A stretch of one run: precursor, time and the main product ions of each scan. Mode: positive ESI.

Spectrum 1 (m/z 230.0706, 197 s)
Large:
105.034 / 150.068 / 197.011 / 215.021 / 230.071
Medium:
106.037 / 149.061 / 160.989 / 179.004 / 181.041 / 212.099 / 213.108 / 214.990 / 225.064

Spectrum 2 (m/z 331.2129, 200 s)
Large:
149.060 / 331.211
Medium:
143.109 / 149.036 / 150.062
Small:
109.103 / 142.097 / 207.064 / 215.038 / 230.069 / 295.091 / 315.095 / 329.128 / 329.182

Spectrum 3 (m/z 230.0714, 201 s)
Large:
105.039 / 107.088 / 111.084 / 149.057 / 153.089 / 193.147 / 195.099 / 211.089 / 211.132 / 211.171 / 212.100 / 213.076 / 213.114 / 215.022

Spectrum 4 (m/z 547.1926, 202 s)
Large:
337.105
Medium:
233.077 / 338.109
Small:
339.119

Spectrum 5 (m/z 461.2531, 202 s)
Large:
233.081 / 251.163
Medium:
249.149 / 251.095 / 252.170
Small:
133.080 / 195.035 / 234.086 / 250.133 / 285.058 / 286.101 / 388.204 / 389.092 / 421.710

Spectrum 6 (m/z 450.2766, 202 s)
Large:
151.039 / 177.109 / 191.072 / 233.079 / 233.119 / 237.160 / 303.083 / 315.107 / 327.174 / 334.173 / 363.203 / 415.177 / 435.224 / 448.310

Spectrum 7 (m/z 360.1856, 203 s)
Large:
163.074
Medium:
95.085 / 97.064 / 105.031 / 111.084 / 160.126 / 165.087 / 175.078 / 189.080 / 197.091 / 277.145 / 315.118 / 325.174 / 345.217

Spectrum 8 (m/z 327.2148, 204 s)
Large:
325.199
Medium:
149.061 / 155.110 / 167.111 / 189.087 / 207.143 / 249.050 / 250.985 / 285.287 / 291.184 / 307.142 / 309.213 / 311.188 / 327.217

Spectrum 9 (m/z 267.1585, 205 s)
Large:
123.052 / 143.110 / 163.083 / 184.112 / 207.033 / 207.148 / 215.015 / 215.043 / 234.115 / 243.060 / 245.045 / 249.132 / 249.192 / 265.261

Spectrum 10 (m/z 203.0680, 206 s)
Large:
87.024 / 115.021 / 149.050 / 160.984 / 162.106 / 178.942 / 178.999
Medium:
180.998

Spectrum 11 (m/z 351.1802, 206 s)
Large:
351.179
Medium:
229.098 / 233.078 / 235.086 / 293.125 / 349.171 / 349.201
Small:
129.053 / 163.094 / 181.051 / 185.079 / 251.122 / 271.041 / 283.113

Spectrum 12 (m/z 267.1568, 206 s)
Large:
267.155
Medium:
197.015 / 249.110 / 265.154
Small:
95.083 / 99.043 / 105.021 / 145.016 / 145.068 / 199.034 / 210.092 / 231.104 / 249.147 / 254.094

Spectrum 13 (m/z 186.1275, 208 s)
Large:
85.028 / 99.065 / 125.061 / 126.058 / 144.985 / 145.114 / 153.048 / 163.111 / 167.070 / 167.113 / 169.088 / 170.093
Medium:
163.035

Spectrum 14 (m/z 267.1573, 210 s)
Large:
267.156
Medium:
215.023
Small:
95.089 / 123.047 / 139.114 / 159.124 / 163.029 / 183.095 / 229.059 / 233.108 / 249.142 / 250.127 / 250.161 / 264.089

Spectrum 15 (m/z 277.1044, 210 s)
Large:
277.104
Medium:
143.110 / 149.016 / 206.106 / 212.946 / 213.032 / 215.025 / 237.080 / 243.181
Small:
109.090 / 127.080 / 137.105 / 174.069 / 275.125

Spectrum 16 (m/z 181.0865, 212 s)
Large:
105.036 / 123.044 / 163.076 / 181.089
Medium:
99.941 / 124.040 / 141.052 / 159.978 / 164.100 / 164.128 / 165.061

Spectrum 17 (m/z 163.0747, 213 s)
Large:
105.034 / 163.077

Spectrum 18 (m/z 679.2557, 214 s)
Large:
337.104 / 365.136
Medium:
338.109 / 366.139
Small:
325.146 / 335.181 / 337.187 / 363.172 / 365.039 / 365.189 / 367.139 / 367.177 / 367.220

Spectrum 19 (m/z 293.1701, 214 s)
Large:
147.122 / 148.066 / 156.108 / 161.134 / 177.098 / 208.137 / 237.146 / 247.091 / 251.070 / 251.129 / 265.101 / 266.149 / 275.148 / 291.154

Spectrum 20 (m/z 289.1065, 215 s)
Large:
289.105
Medium:
89.024 / 137.028 / 142.163 / 183.177 / 192.031 / 204.072 / 208.164 / 231.054 / 273.124
Small:
160.083 / 177.000 / 191.123 / 206.047

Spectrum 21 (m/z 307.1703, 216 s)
Large:
101.058 / 105.037 / 107.050 / 131.044 / 145.101 / 153.092 / 165.089 / 173.100 / 186.030 / 187.110 / 229.122 / 291.185 / 292.198 / 305.090

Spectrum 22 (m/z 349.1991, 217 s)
Large:
349.201
Medium:
165.076 / 169.091 / 255.097 / 312.217 / 329.193 / 330.082 / 331.234 / 347.148 / 347.187 / 347.266
Small:
263.133 / 267.055 / 313.155

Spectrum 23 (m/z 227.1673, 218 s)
Large:
105.034 / 139.039 / 149.063 / 181.118 / 209.154 / 211.100
Medium:
84.023 / 109.027 / 127.064 / 127.082 / 143.107 / 154.041 / 169.090 / 208.070

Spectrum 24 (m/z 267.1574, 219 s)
Large:
119.081 / 127.076 / 131.044 / 167.055 / 177.084 / 209.165 / 227.092 / 231.133 / 233.120 / 247.060 / 248.169 / 249.118 / 249.156 / 265.201

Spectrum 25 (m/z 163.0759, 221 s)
Large:
105.034 / 163.072
Medium:
106.043 / 145.107

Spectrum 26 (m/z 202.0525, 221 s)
Large:
83.079 / 102.974 / 137.095 / 139.115 / 141.050 / 165.089 / 172.099 / 177.987 / 178.971 / 183.132

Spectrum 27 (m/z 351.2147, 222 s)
Large:
351.212
Medium:
349.159 / 349.204
Small:
126.094 / 135.088 / 150.128 / 153.099 / 166.089 / 209.084 / 211.123 / 224.203 / 235.083 / 299.142 / 299.171

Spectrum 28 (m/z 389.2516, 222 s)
Large:
389.248
Medium:
337.110
Small:
215.066 / 221.098 / 235.099 / 245.124 / 245.146 / 263.068 / 311.082 / 337.079 / 351.128 / 369.134 / 370.172 / 387.237

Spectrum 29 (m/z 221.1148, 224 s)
Large:
221.113
Medium:
115.026 / 151.124 / 181.000 / 185.042 / 195.061 / 197.015 / 218.045
Small:
193.162 / 215.026

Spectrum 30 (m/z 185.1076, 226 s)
Large:
94.991 / 99.077 / 127.080 / 127.091 / 145.099 / 161.969 / 163.073 / 163.095 / 167.109 / 169.080 / 181.121
Medium:
163.119

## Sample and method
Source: Homo sapiens
Acquired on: maXis
Clinical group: deceased
Material: skin swab
Treatment: decomposition of donor body outdoors
Extract: 80% methanol
Method: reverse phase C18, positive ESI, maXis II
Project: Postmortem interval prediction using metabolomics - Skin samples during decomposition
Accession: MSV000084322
